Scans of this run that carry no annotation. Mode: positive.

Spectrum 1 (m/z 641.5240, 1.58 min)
• 166.9550 [12]
• 321.0147 [14]
• 331.0107 [16]
• 414.2919 [13]
• 521.9811 [11]
• 561.9863 [19]
• 562.0186 [11]
• 582.0271 [13]
• 601.9384 [23]
• 602.0244 [100]
• 602.0784 [66]
• 602.9985 [13]
• 603.0620 [22]
• 603.0991 [24]

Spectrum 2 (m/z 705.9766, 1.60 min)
• 226.0005 [13]
• 314.7841 [11]
• 323.2236 [9]
• 444.2230 [11]
• 518.0110 [22]
• 573.9698 [9]
• 602.0250 [82]
• 603.0150 [16]
• 644.0184 [44]
• 645.0276 [9]
• 659.9650 [10]
• 685.9684 [24]
• 698.9869 [13]
• 705.9833 [100]

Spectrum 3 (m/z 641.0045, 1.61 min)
• 209.9918 [14]
• 320.8591 [14]
• 413.9824 [13]
• 452.7638 [10]
• 480.0402 [11]
• 539.0287 [12]
• 540.0212 [11]
• 601.9595 [22]
• 602.0361 [100]
• 603.0385 [16]
• 603.0728 [18]
• 619.9656 [12]
• 622.0154 [10]
• 637.9730 [11]

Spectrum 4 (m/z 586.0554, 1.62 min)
• 195.1437 [12]
• 206.9719 [13]
• 271.9670 [9]
• 274.9188 [12]
• 347.9759 [9]
• 369.8369 [11]
• 433.9744 [8]
• 451.0322 [11]
• 472.8986 [12]
• 475.9924 [18]
• 557.9288 [11]
• 558.0143 [100]
• 558.1893 [14]
• 586.0559 [13]

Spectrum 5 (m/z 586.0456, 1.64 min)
• 248.9185 [9]
• 274.8217 [13]
• 294.9027 [11]
• 394.0055 [19]
• 413.9818 [10]
• 455.9997 [12]
• 475.9146 [12]
• 476.0013 [23]
• 479.0114 [15]
• 537.9940 [10]
• 538.0302 [11]
• 558.0194 [100]
• 558.9869 [10]
• 560.0474 [14]

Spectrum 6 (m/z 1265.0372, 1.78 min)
• 282.0551 [5]
• 548.6900 [8]
• 603.6928 [8]
• 606.3552 [6]
• 622.0283 [6]
• 644.0170 [100]
• 645.0377 [12]
• 800.5079 [10]
• 877.8085 [7]
• 900.5627 [4]
• 983.1464 [4]
• 1082.7725 [4]
• 1152.2734 [4]
• 1171.6085 [5]

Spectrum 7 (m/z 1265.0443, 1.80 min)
• 283.0281 [15]
• 471.7828 [10]
• 493.7847 [12]
• 504.9117 [11]
• 558.8174 [9]
• 581.5328 [11]
• 614.6929 [11]
• 644.0223 [100]
• 644.9999 [11]
• 645.0568 [9]
• 646.0522 [18]
• 739.7156 [14]
• 759.6974 [13]
• 1205.7310 [13]

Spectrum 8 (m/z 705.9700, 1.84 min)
• 488.7375 [14]
• 585.9422 [16]
• 601.9541 [16]
• 601.9932 [28]
• 602.0490 [34]
• 603.0129 [20]
• 603.0605 [14]
• 622.0171 [17]
• 643.9598 [50]
• 644.0015 [82]
• 644.0569 [100]
• 644.9911 [27]
• 645.0566 [32]
• 705.9755 [70]

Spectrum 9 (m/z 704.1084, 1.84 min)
• 349.9931 [30]
• 360.7580 [17]
• 375.1906 [14]
• 393.9976 [13]
• 453.9348 [15]
• 537.9911 [22]
• 581.9359 [17]
• 602.0217 [44]
• 603.0297 [14]
• 639.9576 [37]
• 644.0114 [100]
• 644.0674 [18]
• 645.0140 [21]
• 685.9734 [22]

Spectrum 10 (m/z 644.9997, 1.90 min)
• 175.9923 [44]
• 178.8829 [48]
• 272.9157 [69]
• 309.0363 [80]
• 312.9773 [40]
• 327.9950 [74]
• 359.0416 [77]
• 491.8537 [41]
• 538.7881 [44]
• 541.0175 [43]
• 597.0957 [42]
• 602.0278 [100]
• 602.0718 [62]
• 604.0056 [49]

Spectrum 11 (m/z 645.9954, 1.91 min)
• 354.9164 [6]
• 506.8311 [5]
• 602.0708 [7]
• 643.9761 [100]
• 644.0557 [54]

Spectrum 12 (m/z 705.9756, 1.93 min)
• 394.0621 [15]
• 464.0414 [15]
• 598.0578 [14]
• 601.9880 [16]
• 602.0410 [22]
• 622.0752 [24]
• 643.9565 [56]
• 644.0439 [100]
• 644.1246 [36]
• 644.9517 [23]
• 665.9914 [14]
• 677.9973 [13]
• 678.0867 [16]
• 705.9776 [61]

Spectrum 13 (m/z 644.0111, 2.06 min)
• 248.9757 [13]
• 271.0509 [12]
• 288.9055 [11]
• 290.0105 [12]
• 308.1190 [16]
• 308.9893 [11]
• 341.0500 [11]
• 509.9781 [11]
• 543.0282 [17]
• 558.0199 [11]
• 562.0214 [13]
• 583.0624 [13]
• 602.0207 [71]
• 644.0034 [100]

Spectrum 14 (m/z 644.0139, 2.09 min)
• 215.0012 [11]
• 292.9144 [16]
• 300.9781 [17]
• 436.0156 [10]
• 478.0184 [9]
• 489.0899 [11]
• 540.0078 [11]
• 542.0084 [9]
• 558.1154 [9]
• 582.0269 [17]
• 598.0272 [9]
• 602.0183 [100]
• 603.0328 [9]
• 644.0091 [100]

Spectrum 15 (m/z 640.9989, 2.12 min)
• 120.9741 [9]
• 353.9743 [10]
• 429.7970 [6]
• 432.2170 [6]
• 538.0108 [6]
• 540.9712 [7]
• 542.0074 [6]
• 565.2832 [7]
• 582.0219 [6]
• 602.0139 [100]
• 603.0219 [14]
• 620.0718 [11]
• 637.9605 [6]
• 640.9991 [11]

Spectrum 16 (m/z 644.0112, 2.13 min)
• 279.9847 [10]
• 287.9438 [11]
• 332.9413 [9]
• 390.8029 [8]
• 455.9807 [18]
• 518.0077 [10]
• 539.0385 [8]
• 539.9976 [11]
• 582.0032 [10]
• 602.0297 [81]
• 603.0269 [21]
• 640.9977 [21]
• 641.3937 [10]
• 644.0153 [100]

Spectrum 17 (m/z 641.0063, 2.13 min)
• 464.4119 [6]
• 467.8066 [9]
• 477.9755 [8]
• 478.9837 [4]
• 517.9912 [11]
• 519.9797 [4]
• 521.0074 [4]
• 540.0178 [4]
• 541.9648 [5]
• 602.0160 [100]
• 602.4056 [5]
• 603.0305 [19]

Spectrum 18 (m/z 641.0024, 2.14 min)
• 140.0011 [9]
• 245.9986 [6]
• 310.9778 [8]
• 320.9810 [8]
• 393.9774 [9]
• 496.8305 [6]
• 518.0075 [11]
• 518.9647 [7]
• 520.0002 [6]
• 541.9977 [6]
• 562.0132 [8]
• 602.0258 [100]
• 603.0266 [13]
• 637.9663 [6]

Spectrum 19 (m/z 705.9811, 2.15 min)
• 332.9117 [14]
• 370.6980 [12]
• 435.9694 [16]
• 447.1715 [11]
• 602.0324 [66]
• 602.2213 [12]
• 621.9718 [13]
• 622.0300 [14]
• 623.0379 [19]
• 644.0068 [72]
• 644.0441 [42]
• 644.9626 [16]
• 645.0172 [26]
• 705.9814 [100]

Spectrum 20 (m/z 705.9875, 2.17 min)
• 244.9214 [10]
• 516.7282 [11]
• 579.1189 [11]
• 582.0157 [17]
• 602.0259 [59]
• 603.0267 [12]
• 618.0311 [11]
• 622.0311 [19]
• 639.1093 [13]
• 640.9431 [14]
• 644.0214 [100]
• 659.9579 [15]
• 686.9868 [11]
• 705.9931 [36]

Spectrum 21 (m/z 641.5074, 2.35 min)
• 270.9319 [9]
• 371.9874 [9]
• 518.0292 [8]
• 540.0256 [10]
• 561.9848 [10]
• 582.0172 [10]
• 596.9883 [9]
• 601.9537 [18]
• 602.0323 [100]
• 602.0812 [26]
• 602.1385 [26]
• 603.0479 [26]
• 639.9748 [11]
• 641.5048 [16]

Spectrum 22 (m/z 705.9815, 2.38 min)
• 329.9908 [17]
• 423.1199 [17]
• 545.1874 [13]
• 558.0189 [13]
• 564.6312 [15]
• 602.0121 [49]
• 603.0852 [17]
• 606.7289 [15]
• 620.8978 [17]
• 621.8414 [16]
• 644.0016 [94]
• 644.9954 [13]
• 646.0078 [44]
• 705.9894 [100]

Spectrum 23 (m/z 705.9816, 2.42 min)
• 299.2340 [6]
• 434.8642 [6]
• 529.2238 [7]
• 601.9982 [6]
• 602.0397 [12]
• 611.8503 [8]
• 622.0154 [6]
• 643.5295 [8]
• 644.0195 [100]
• 645.0198 [13]
• 685.0627 [6]
• 686.0054 [6]
• 686.1677 [6]
• 689.7818 [8]

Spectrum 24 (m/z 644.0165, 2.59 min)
• 120.9728 [17]
• 126.0805 [16]
• 333.6511 [15]
• 373.9580 [16]
• 374.9689 [19]
• 394.9698 [15]
• 439.9816 [15]
• 541.9952 [15]
• 582.0070 [37]
• 602.0182 [100]
• 619.9375 [20]
• 619.9714 [20]
• 620.0413 [15]
• 639.9611 [21]

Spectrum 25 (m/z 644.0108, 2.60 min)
• 231.0713 [15]
• 246.9795 [16]
• 310.9770 [12]
• 311.0336 [16]
• 394.9856 [15]
• 537.9759 [19]
• 539.9929 [11]
• 563.0419 [11]
• 582.0308 [20]
• 602.0143 [100]
• 602.1367 [23]
• 603.0180 [15]
• 603.0795 [16]
• 619.9424 [24]

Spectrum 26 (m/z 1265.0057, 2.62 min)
• 365.1127 [9]
• 546.7208 [10]
• 572.3654 [9]
• 584.0486 [10]
• 643.8877 [6]
• 644.0065 [100]
• 644.1235 [11]
• 644.9582 [12]
• 796.2209 [8]
• 843.8154 [7]
• 875.2516 [13]
• 905.4247 [7]
• 1010.6579 [10]
• 1037.6117 [9]

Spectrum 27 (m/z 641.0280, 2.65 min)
• 329.0145 [15]
• 330.9125 [14]
• 341.8668 [11]
• 388.9310 [12]
• 476.9847 [17]
• 477.8972 [13]
• 556.0101 [11]
• 561.9761 [13]
• 582.0059 [12]
• 601.9634 [71]
• 601.9995 [100]
• 602.0870 [29]
• 602.9803 [11]
• 603.0362 [23]

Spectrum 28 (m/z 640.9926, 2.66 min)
• 273.9443 [12]
• 391.9323 [8]
• 398.7690 [9]
• 415.9730 [10]
• 518.0259 [9]
• 519.9988 [14]
• 540.0261 [8]
• 579.9396 [10]
• 581.9911 [8]
• 602.0151 [100]
• 602.9927 [25]
• 603.0862 [9]
• 619.9791 [7]
• 622.0233 [26]

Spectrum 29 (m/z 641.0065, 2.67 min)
• 374.0085 [9]
• 457.9468 [11]
• 470.7952 [10]
• 477.0649 [10]
• 519.0250 [14]
• 519.9375 [13]
• 520.0323 [9]
• 540.0344 [16]
• 602.0046 [100]
• 602.0715 [59]
• 603.0092 [11]
• 603.0875 [15]
• 614.4839 [12]
• 641.0129 [10]

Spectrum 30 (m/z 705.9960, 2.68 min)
• 249.1658 [12]
• 529.1439 [13]
• 538.7369 [15]
• 602.0206 [16]
• 606.9489 [15]
• 644.0009 [100]
• 644.0785 [76]
• 644.9462 [13]
• 644.9849 [21]
• 645.0197 [18]
• 645.1115 [17]
• 646.0980 [13]
• 685.9667 [12]
• 706.0016 [54]

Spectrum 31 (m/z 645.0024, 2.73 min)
• 274.9201 [39]
• 332.0602 [41]
• 444.9247 [47]
• 465.9777 [75]
• 474.8570 [29]
• 558.0176 [34]
• 565.0284 [54]
• 580.9469 [37]
• 582.0382 [46]
• 602.0491 [59]
• 603.0316 [34]
• 604.0470 [34]
• 641.4738 [61]
• 644.9990 [100]

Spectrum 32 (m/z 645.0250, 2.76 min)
• 193.0479 [47]
• 319.9965 [73]
• 330.2180 [47]
• 348.8560 [40]
• 352.9484 [43]
• 359.2234 [50]
• 501.0718 [40]
• 567.2648 [39]
• 601.9952 [56]
• 602.0334 [100]
• 602.1661 [72]
• 603.1267 [48]
• 604.2043 [44]
• 642.3713 [40]

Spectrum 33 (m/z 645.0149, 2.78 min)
• 219.1363 [33]
• 291.8645 [28]
• 330.0128 [63]
• 393.9685 [30]
• 400.8589 [42]
• 412.0717 [28]
• 453.1148 [27]
• 469.9273 [27]
• 522.0225 [49]
• 580.3416 [26]
• 602.0439 [100]
• 602.1558 [31]
• 603.0302 [37]
• 605.0995 [27]

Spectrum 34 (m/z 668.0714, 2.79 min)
• 540.0148 [8]
• 622.0447 [100]
• 622.1475 [27]
• 623.0513 [17]
• 623.1129 [6]

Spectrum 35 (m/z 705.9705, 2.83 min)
• 310.9286 [17]
• 470.9009 [20]
• 601.9242 [13]
• 602.0070 [15]
• 602.1166 [22]
• 603.0536 [17]
• 636.7009 [17]
• 643.9737 [42]
• 644.0400 [55]
• 644.0713 [60]
• 644.1258 [28]
• 645.0491 [26]
• 645.0839 [27]
• 705.9769 [100]

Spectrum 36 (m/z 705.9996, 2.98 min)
• 150.9067 [9]
• 358.9018 [9]
• 574.1331 [10]
• 627.4261 [9]
• 641.0191 [7]
• 641.5113 [7]
• 644.0179 [100]
• 644.1000 [41]
• 644.9746 [9]
• 645.0295 [8]
• 645.0588 [12]
• 646.0293 [8]
• 657.9349 [9]
• 687.0299 [11]

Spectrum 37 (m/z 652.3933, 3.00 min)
• 147.0710 [20]
• 169.1308 [10]
• 185.1645 [12]
• 213.1636 [20]
• 227.1091 [18]
• 239.2312 [13]
• 244.1226 [100]
• 245.1278 [20]
• 310.2146 [21]
• 351.9019 [11]
• 394.2580 [13]
• 394.9613 [13]
• 407.0153 [14]
• 440.3176 [12]

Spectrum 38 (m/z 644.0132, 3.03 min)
• 121.0232 [14]
• 184.9617 [14]
• 280.8623 [14]
• 280.9302 [13]
• 297.9967 [15]
• 449.9485 [14]
• 456.0014 [17]
• 477.9873 [21]
• 498.0380 [17]
• 602.0286 [100]
• 603.0226 [32]
• 604.0138 [15]
• 622.0472 [14]
• 641.0335 [21]

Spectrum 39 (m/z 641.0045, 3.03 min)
• 263.2376 [7]
• 300.9753 [16]
• 316.9586 [11]
• 319.9810 [9]
• 462.1917 [10]
• 480.3192 [8]
• 517.9969 [8]
• 540.0045 [7]
• 562.0218 [12]
• 582.0416 [9]
• 601.9770 [19]
• 602.0269 [100]
• 624.0015 [9]
• 640.9952 [11]

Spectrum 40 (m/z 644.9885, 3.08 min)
• 283.0793 [39]
• 326.9436 [37]
• 330.9749 [32]
• 503.7984 [24]
• 519.0715 [27]
• 524.1760 [27]
• 550.2578 [37]
• 598.2421 [41]
• 602.0037 [53]
• 602.0544 [100]
• 603.0512 [70]
• 640.0273 [30]
• 641.0174 [26]
• 642.0682 [47]

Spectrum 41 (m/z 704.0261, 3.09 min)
• 132.1012 [16]
• 221.0694 [12]
• 320.8705 [11]
• 372.9055 [11]
• 478.8571 [11]
• 591.0989 [12]
• 602.1035 [14]
• 621.9189 [14]
• 624.7996 [12]
• 643.9077 [19]
• 644.0021 [73]
• 644.0397 [100]
• 645.0341 [21]
• 646.0734 [14]

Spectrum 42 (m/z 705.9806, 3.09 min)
• 422.9914 [6]
• 446.9757 [7]
• 477.9107 [9]
• 485.2973 [5]
• 493.8435 [9]
• 602.0601 [11]
• 622.0652 [9]
• 643.9556 [6]
• 644.0238 [100]
• 645.0328 [12]
• 646.0762 [7]
• 650.9248 [8]
• 664.9031 [4]
• 705.9732 [25]

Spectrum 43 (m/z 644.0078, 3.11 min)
• 296.8942 [20]
• 301.9922 [18]
• 334.9544 [17]
• 337.9452 [16]
• 399.9598 [15]
• 411.9179 [15]
• 455.9837 [15]
• 542.0154 [23]
• 562.0281 [25]
• 579.9570 [20]
• 601.9471 [20]
• 602.0005 [67]
• 602.0323 [100]
• 603.0120 [18]

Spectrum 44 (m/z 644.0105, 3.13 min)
• 204.0337 [14]
• 282.8555 [11]
• 301.8022 [12]
• 540.0148 [17]
• 583.0273 [11]
• 602.0204 [100]
• 602.9981 [14]
• 603.0420 [16]
• 617.9811 [10]
• 619.9763 [11]
• 639.9799 [12]
• 640.2249 [11]
• 640.9860 [16]
• 641.5198 [10]

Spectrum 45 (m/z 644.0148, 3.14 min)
• 113.9919 [17]
• 123.9872 [19]
• 181.9582 [18]
• 233.0026 [21]
• 455.9962 [18]
• 520.0510 [18]
• 599.9474 [21]
• 601.9216 [16]
• 602.0112 [100]
• 602.0615 [56]
• 603.0178 [25]
• 603.0550 [27]
• 640.0052 [16]
• 642.0615 [17]

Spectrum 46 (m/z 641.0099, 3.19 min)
• 215.1503 [5]
• 288.0061 [7]
• 319.0242 [6]
• 351.9944 [7]
• 475.1272 [7]
• 480.9022 [6]
• 481.3896 [7]
• 484.7404 [6]
• 539.0275 [5]
• 553.9601 [6]
• 581.9901 [9]
• 602.0180 [100]
• 603.0140 [14]
• 622.0359 [6]

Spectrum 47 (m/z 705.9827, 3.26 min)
• 245.0014 [14]
• 314.0902 [13]
• 319.0466 [13]
• 489.0208 [12]
• 512.9681 [18]
• 582.0230 [18]
• 599.9495 [14]
• 602.0259 [100]
• 603.0408 [14]
• 622.0401 [14]
• 622.0791 [13]
• 644.0292 [41]
• 678.0245 [14]
• 705.9919 [56]

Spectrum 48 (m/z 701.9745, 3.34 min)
• 221.0319 [12]
• 312.9177 [10]
• 370.7401 [10]
• 457.9668 [12]
• 480.8267 [10]
• 522.0040 [14]
• 547.8553 [11]
• 558.0242 [12]
• 562.9040 [12]
• 582.0029 [14]
• 582.0325 [11]
• 602.0186 [26]
• 644.0126 [100]
• 644.9784 [11]

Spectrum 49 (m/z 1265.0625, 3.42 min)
• 528.9250 [11]
• 568.8560 [15]
• 615.1428 [10]
• 623.7811 [9]
• 643.9966 [100]
• 644.0342 [64]
• 644.0891 [39]
• 644.9719 [28]
• 646.0049 [13]
• 652.7781 [14]
• 716.9976 [9]
• 737.1601 [14]
• 794.0354 [12]
• 1088.1796 [11]

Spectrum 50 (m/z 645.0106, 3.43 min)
• 137.9762 [100]
• 212.9231 [53]
• 288.9724 [44]
• 312.0239 [52]
• 329.0142 [43]
• 354.0080 [59]
• 375.9364 [45]
• 435.1206 [75]
• 517.9407 [53]
• 558.8960 [59]
• 602.0791 [52]
• 620.9311 [49]
• 641.2650 [51]
• 642.5244 [89]

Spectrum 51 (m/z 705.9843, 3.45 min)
• 177.0183 [15]
• 349.1942 [15]
• 435.2188 [13]
• 518.0060 [13]
• 567.0602 [14]
• 595.9732 [15]
• 602.0236 [47]
• 622.0048 [15]
• 644.0080 [100]
• 645.0065 [24]
• 645.0447 [21]
• 685.9788 [15]
• 688.9774 [13]
• 705.9904 [59]

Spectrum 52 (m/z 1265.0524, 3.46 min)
• 362.8934 [11]
• 568.7008 [10]
• 569.5157 [12]
• 615.9661 [11]
• 623.9318 [14]
• 639.9415 [9]
• 643.9957 [100]
• 644.0336 [54]
• 645.0400 [15]
• 645.0862 [10]
• 806.8933 [14]
• 856.3093 [9]
• 902.7964 [10]
• 1116.9558 [12]

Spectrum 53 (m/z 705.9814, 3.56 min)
• 384.0388 [11]
• 422.2048 [9]
• 431.2009 [10]
• 473.0328 [10]
• 511.3926 [15]
• 520.9263 [8]
• 574.0993 [10]
• 602.0890 [8]
• 609.8477 [9]
• 622.0594 [17]
• 644.0295 [100]
• 645.0333 [23]
• 658.0026 [9]
• 665.9829 [8]

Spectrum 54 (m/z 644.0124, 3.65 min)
• 197.9344 [15]
• 270.9609 [21]
• 295.1590 [19]
• 362.0279 [17]
• 455.9984 [20]
• 505.0317 [16]
• 517.9962 [31]
• 539.9986 [15]
• 583.0182 [18]
• 601.9749 [48]
• 602.0264 [69]
• 602.1501 [19]
• 640.8967 [20]
• 644.0091 [100]

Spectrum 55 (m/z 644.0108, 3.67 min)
• 254.9600 [16]
• 308.9223 [17]
• 391.9901 [16]
• 462.7263 [18]
• 517.9838 [16]
• 538.0193 [21]
• 581.6651 [19]
• 582.0813 [17]
• 602.0038 [58]
• 602.0599 [100]
• 603.0367 [25]
• 603.0748 [21]
• 617.9762 [18]
• 639.9837 [19]

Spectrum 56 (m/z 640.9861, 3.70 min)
• 125.9827 [15]
• 324.9659 [17]
• 395.9622 [18]
• 449.8600 [16]
• 540.0018 [20]
• 582.0106 [18]
• 582.1215 [16]
• 602.0067 [95]
• 602.0514 [100]
• 602.1039 [69]
• 602.9996 [19]
• 603.0684 [31]
• 604.0443 [21]
• 620.0082 [17]

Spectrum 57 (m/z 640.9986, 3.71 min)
• 185.0129 [6]
• 257.1516 [7]
• 340.7546 [6]
• 345.9290 [8]
• 393.9366 [7]
• 455.9864 [8]
• 477.9771 [6]
• 478.9649 [9]
• 541.9922 [6]
• 583.0449 [6]
• 590.7517 [7]
• 601.9697 [11]
• 602.0247 [100]
• 603.0155 [6]

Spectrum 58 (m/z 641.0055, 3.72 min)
• 246.9258 [9]
• 311.9444 [7]
• 313.1894 [7]
• 339.0169 [7]
• 428.9631 [7]
• 439.2099 [6]
• 524.8108 [7]
• 539.9998 [9]
• 602.0189 [100]
• 603.0282 [20]
• 603.0649 [12]
• 603.9379 [8]
• 619.9190 [7]
• 621.0069 [7]

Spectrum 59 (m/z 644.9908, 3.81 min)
• 256.9949 [29]
• 424.7746 [25]
• 425.1409 [34]
• 546.8676 [28]
• 582.0912 [26]
• 601.9959 [100]
• 602.0584 [22]
• 602.1454 [41]
• 602.9017 [22]
• 603.0408 [28]
• 605.0768 [27]
• 641.0884 [28]
• 641.5153 [24]
• 642.9572 [32]

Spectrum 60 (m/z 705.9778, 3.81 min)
• 197.1723 [14]
• 355.1023 [20]
• 396.8279 [16]
• 450.9687 [12]
• 558.7246 [16]
• 601.9836 [33]
• 614.9501 [17]
• 622.0823 [14]
• 641.1671 [18]
• 643.9618 [100]
• 644.0758 [75]
• 644.1687 [42]
• 644.9989 [30]
• 645.9318 [15]

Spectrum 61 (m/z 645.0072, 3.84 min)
• 302.8695 [74]
• 309.0630 [60]
• 370.7057 [53]
• 521.8132 [47]
• 522.6068 [45]
• 538.9334 [51]
• 574.2285 [47]
• 602.0603 [44]
• 602.1237 [70]
• 604.0145 [52]
• 641.9001 [47]
• 641.9753 [71]
• 642.7839 [50]
• 644.9990 [100]

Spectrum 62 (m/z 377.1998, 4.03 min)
• 95.0541 [11]
• 135.0851 [100]
• 135.1144 [14]
• 136.0850 [10]
• 209.0750 [8]
• 209.1192 [73]
• 209.1485 [16]
• 210.0632 [10]
• 210.1305 [15]
• 218.0254 [10]
• 224.9101 [9]
• 297.1281 [8]
• 300.7780 [8]
• 351.0787 [9]

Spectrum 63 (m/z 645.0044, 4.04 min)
• 111.0925 [55]
• 214.9193 [38]
• 236.1138 [52]
• 399.1398 [38]
• 469.9475 [38]
• 487.5679 [40]
• 491.0576 [37]
• 540.0917 [51]
• 561.9818 [40]
• 573.2473 [46]
• 602.0316 [100]
• 602.1032 [63]
• 603.0682 [37]
• 641.4777 [43]

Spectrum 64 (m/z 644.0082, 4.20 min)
• 129.9384 [11]
• 184.9620 [13]
• 453.9941 [12]
• 455.9922 [13]
• 517.9967 [17]
• 538.0047 [20]
• 582.0191 [31]
• 602.0155 [100]
• 602.1841 [11]
• 619.9677 [13]
• 622.0333 [14]
• 639.9305 [12]
• 640.9680 [12]
• 644.0107 [70]

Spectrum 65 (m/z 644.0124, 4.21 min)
• 348.0282 [16]
• 351.9586 [16]
• 414.8823 [15]
• 435.9690 [23]
• 455.9985 [29]
• 473.0109 [15]
• 483.1550 [17]
• 518.0003 [19]
• 582.0127 [17]
• 602.0232 [100]
• 603.0183 [30]
• 617.9680 [16]
• 639.9992 [20]
• 644.0043 [85]

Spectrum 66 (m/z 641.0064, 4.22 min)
• 352.9767 [15]
• 455.9132 [13]
• 537.3077 [14]
• 540.0045 [16]
• 541.8964 [14]
• 565.0251 [14]
• 569.5128 [14]
• 581.9188 [22]
• 582.0464 [25]
• 601.9266 [17]
• 602.0040 [81]
• 602.0554 [100]
• 602.9035 [14]
• 603.0519 [28]

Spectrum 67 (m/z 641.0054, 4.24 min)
• 98.9594 [18]
• 203.1881 [16]
• 458.8999 [22]
• 514.9793 [18]
• 517.9494 [17]
• 539.0129 [17]
• 568.3867 [16]
• 582.2081 [18]
• 601.8729 [21]
• 601.9118 [23]
• 601.9838 [100]
• 602.0387 [60]
• 602.1545 [21]
• 602.2005 [20]

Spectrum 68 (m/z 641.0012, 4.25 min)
• 144.9959 [15]
• 193.0491 [12]
• 270.1322 [11]
• 290.9939 [13]
• 508.0197 [14]
• 538.0062 [13]
• 540.0164 [17]
• 542.0212 [17]
• 563.0720 [15]
• 599.9605 [21]
• 602.0091 [100]
• 602.1102 [12]
• 603.0176 [38]
• 603.0821 [16]

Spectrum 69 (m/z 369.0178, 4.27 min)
• 165.1691 [71]
• 177.0189 [68]
• 199.9548 [43]
• 201.0580 [60]
• 233.1559 [50]
• 241.1747 [56]
• 247.9293 [35]
• 284.2947 [47]
• 288.9909 [58]
• 296.9444 [46]
• 305.6657 [100]
• 341.0245 [60]

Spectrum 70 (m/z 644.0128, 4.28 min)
• 125.0588 [21]
• 125.9928 [16]
• 180.8823 [17]
• 248.9027 [17]
• 373.9716 [16]
• 394.9554 [17]
• 517.9641 [16]
• 582.0145 [16]
• 602.0145 [100]
• 602.9954 [21]
• 603.0327 [18]
• 603.3148 [16]
• 619.9448 [20]
• 637.9815 [18]

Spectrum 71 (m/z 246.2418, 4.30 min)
• 106.0847 [13]
• 118.9553 [14]
• 148.1234 [14]
• 153.0677 [10]
• 154.0689 [11]
• 173.1460 [18]
• 184.1939 [13]
• 228.1877 [9]
• 228.2320 [9]
• 232.8839 [7]
• 246.2391 [100]

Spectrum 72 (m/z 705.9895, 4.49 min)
• 210.9093 [16]
• 382.8486 [11]
• 425.7327 [13]
• 460.9835 [12]
• 538.7443 [11]
• 582.0194 [15]
• 583.9631 [13]
• 602.0128 [17]
• 604.0991 [12]
• 622.0352 [15]
• 629.0598 [14]
• 644.0230 [100]
• 645.0113 [15]
• 685.9785 [32]

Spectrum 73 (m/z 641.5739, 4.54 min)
• 142.0084 [15]
• 162.9191 [12]
• 317.9840 [11]
• 358.8054 [14]
• 389.9875 [13]
• 413.9904 [12]
• 522.0652 [13]
• 538.0381 [17]
• 583.9818 [12]
• 602.0208 [100]
• 602.0906 [32]
• 603.0707 [14]
• 621.0021 [11]
• 639.9365 [15]

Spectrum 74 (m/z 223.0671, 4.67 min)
• 151.0219 [18]
• 169.0119 [30]
• 169.0386 [22]
• 190.9942 [100]
• 191.9853 [24]
• 192.0039 [20]
• 192.0271 [15]
• 193.0068 [15]
• 206.9790 [29]
• 207.0121 [70]
• 207.0439 [70]
• 208.0175 [31]
• 209.0157 [92]
• 210.0156 [17]

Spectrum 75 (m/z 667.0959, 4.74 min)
• 539.9807 [10]
• 622.0020 [100]
• 622.1237 [31]
• 623.0072 [18]

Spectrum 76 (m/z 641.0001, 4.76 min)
• 298.0432 [12]
• 320.1870 [11]
• 413.2881 [12]
• 539.9717 [12]
• 546.9777 [13]
• 581.9520 [14]
• 582.0162 [20]
• 597.4093 [14]
• 602.0165 [100]
• 602.0851 [37]
• 602.1339 [28]
• 604.0273 [18]
• 619.9894 [17]
• 640.9930 [19]

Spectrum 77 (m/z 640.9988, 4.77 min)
• 173.8972 [9]
• 280.9499 [8]
• 290.9885 [9]
• 318.9937 [10]
• 456.0095 [13]
• 484.9666 [10]
• 501.3338 [8]
• 518.0126 [18]
• 540.0016 [11]
• 582.0239 [22]
• 602.0239 [100]
• 603.0373 [9]
• 605.2287 [9]
• 614.1617 [10]

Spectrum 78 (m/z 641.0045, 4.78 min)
• 180.9647 [15]
• 241.9488 [16]
• 328.9773 [17]
• 338.9978 [15]
• 464.9996 [17]
• 475.0124 [15]
• 477.9967 [27]
• 537.9869 [25]
• 539.9965 [21]
• 579.9624 [17]
• 582.0258 [16]
• 602.0100 [100]
• 602.0637 [96]
• 603.0178 [64]

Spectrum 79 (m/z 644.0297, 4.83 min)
• 139.9931 [13]
• 174.8801 [11]
• 270.9152 [14]
• 336.1531 [11]
• 391.9680 [12]
• 393.9450 [15]
• 427.0053 [12]
• 437.9630 [12]
• 529.0062 [12]
• 539.9940 [11]
• 541.9850 [12]
• 582.0071 [24]
• 582.0593 [11]
• 602.0045 [100]

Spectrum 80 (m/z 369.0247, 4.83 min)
• 232.9261 [100]
• 241.9476 [49]
• 243.9250 [84]
• 246.8515 [48]
• 246.9103 [83]
• 249.0957 [46]
• 276.3226 [63]
• 279.9754 [60]
• 289.0880 [55]
• 292.9194 [51]
• 310.1993 [24]
• 310.9824 [62]
• 320.9038 [25]
• 331.9451 [41]

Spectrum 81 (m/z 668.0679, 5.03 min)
• 478.0143 [7]
• 540.0435 [6]
• 540.0859 [6]
• 622.0374 [100]
• 622.1164 [62]
• 622.9349 [6]
• 623.0128 [15]
• 623.0735 [14]

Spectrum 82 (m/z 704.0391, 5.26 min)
• 117.9995 [13]
• 187.9060 [12]
• 342.1404 [18]
• 358.9999 [15]
• 414.8336 [12]
• 449.0856 [15]
• 570.9580 [14]
• 571.9736 [18]
• 602.0232 [17]
• 616.9770 [14]
• 644.0190 [100]
• 645.0175 [18]
• 657.9718 [12]
• 665.9767 [12]

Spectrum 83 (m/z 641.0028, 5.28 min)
• 316.9264 [10]
• 366.7779 [10]
• 371.9628 [12]
• 465.0342 [11]
• 526.9856 [11]
• 540.0121 [26]
• 560.9485 [11]
• 566.4966 [20]
• 581.4406 [13]
• 582.0022 [11]
• 602.0184 [100]
• 603.0251 [12]
• 614.8550 [11]
• 641.0003 [42]

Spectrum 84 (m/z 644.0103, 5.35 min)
• 99.9959 [14]
• 135.0978 [15]
• 294.9638 [13]
• 330.9661 [13]
• 430.7425 [15]
• 476.0256 [12]
• 539.9990 [17]
• 562.0078 [13]
• 582.0212 [28]
• 599.8945 [11]
• 602.0286 [44]
• 617.9896 [12]
• 619.9730 [16]
• 644.0009 [100]

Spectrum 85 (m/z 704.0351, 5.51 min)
• 136.0074 [16]
• 173.1099 [15]
• 177.0411 [14]
• 241.9615 [13]
• 292.2208 [19]
• 345.2246 [14]
• 438.9888 [15]
• 499.0015 [13]
• 539.1411 [16]
• 609.0405 [29]
• 622.0223 [15]
• 622.1320 [15]
• 644.0115 [100]
• 685.9620 [15]

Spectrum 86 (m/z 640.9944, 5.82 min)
• 219.0206 [26]
• 433.1153 [20]
• 446.7510 [19]
• 459.6523 [19]
• 495.9354 [23]
• 496.9955 [19]
• 508.7354 [28]
• 537.0149 [25]
• 540.0118 [52]
• 581.0159 [21]
• 601.9716 [40]
• 602.0231 [100]
• 602.0742 [22]
• 636.8141 [19]

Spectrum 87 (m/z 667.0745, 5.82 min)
• 475.9983 [4]
• 539.9990 [10]
• 622.0267 [100]
• 623.0214 [17]

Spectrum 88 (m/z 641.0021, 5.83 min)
• 182.0586 [15]
• 255.1294 [23]
• 347.0868 [18]
• 389.8320 [14]
• 405.0271 [14]
• 409.0983 [17]
• 411.7023 [17]
• 537.3318 [22]
• 570.9659 [20]
• 593.0997 [20]
• 602.0063 [100]
• 603.0196 [28]
• 618.0534 [16]
• 619.9697 [19]

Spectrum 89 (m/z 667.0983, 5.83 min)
• 207.0011 [5]
• 292.9330 [5]
• 539.9996 [8]
• 540.0576 [5]
• 540.0878 [6]
• 621.9294 [32]
• 622.0373 [100]
• 622.9744 [9]
• 623.0269 [15]
• 623.0759 [7]
• 624.0450 [9]

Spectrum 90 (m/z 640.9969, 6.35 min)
• 240.9591 [23]
• 355.0006 [32]
• 365.7771 [23]
• 384.0902 [27]
• 389.1575 [20]
• 391.9956 [23]
• 413.2532 [39]
• 458.1829 [28]
• 473.1769 [31]
• 526.0788 [22]
• 602.0201 [100]
• 603.0128 [29]
• 618.0055 [25]
• 639.2813 [30]

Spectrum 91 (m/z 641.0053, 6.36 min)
• 191.0049 [58]
• 293.1893 [48]
• 298.0203 [30]
• 310.9890 [47]
• 423.2311 [55]
• 455.9715 [33]
• 518.0119 [32]
• 578.0356 [33]
• 579.2858 [32]
• 601.8896 [36]
• 601.9766 [53]
• 602.0217 [32]
• 602.0660 [100]
• 603.0994 [35]

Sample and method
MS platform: maXis
Study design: Fungus gardens of the ant Trachymyrmex septentrionalis were collected from colonies at several sites and extracted with dichloromethane-methanol. The study is a survey of fungus garden chemistry by LC-MS/MS, with solvent blanks and standard mixes as controls.
Run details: run type: blank; method: UPLC C18 reversed phase, maXis Q-TOF, ESI positive
Dataset: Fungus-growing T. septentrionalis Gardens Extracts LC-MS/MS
